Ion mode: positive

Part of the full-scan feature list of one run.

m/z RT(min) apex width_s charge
186.003 2.36 6.0e1 4 -
186.975 2.37 1.4e2 4 -
141.960 2.39 1.3e2 10 -
182.968 2.39 6.3e1 4 -
247.131 2.40 7.4e1 3 -
147.067 2.44 9.1e1 5 -
831.120 2.44 6.7e1 3 -
320.005 2.45 8.2e1 9 -
513.985 2.45 5.5e1 5 -
297.085 2.45 5.3e1 24 -
524.980 2.46 1.0e2 7 -
207.058 2.47 5.0e1 5 -
121.085 2.49 2.2e2 4 -
236.134 2.49 6.2e1 4 -
485.215 2.50 1.9e2 4 1
131.052 2.50 1.4e2 4 -
630.153 2.50 1.0e2 4 -
686.063 2.50 7.4e1 3 -
166.468 2.50 6.3e1 2 -
149.061 2.50 6.2e1 4 -
166.401 2.50 5.0e1 3 -
532.176 2.50 4.5e1 4 -
849.175 2.50 5.9e1 6 -
401.105 2.50 5.7e1 10 -
1150.144 2.50 5.4e1 3 -
417.121 2.50 5.3e1 5 -
394.203 2.50 5.3e1 4 -
522.259 2.50 5.1e1 2 -
1152.135 2.50 4.7e1 3 -
369.114 2.51 2.3e2 5 -
524.983 2.51 1.1e2 7 1
291.113 2.51 9.2e1 8 -
367.098 2.51 7.3e1 5 -
684.048 2.51 7.2e1 6 -
178.050 2.51 6.9e1 5 -
463.968 2.51 6.3e1 7 -
683.045 2.51 6.2e1 6 -
239.050 2.51 6.1e1 6 -
905.098 2.51 5.4e1 5 -
518.987 2.52 2.0e2 8 1
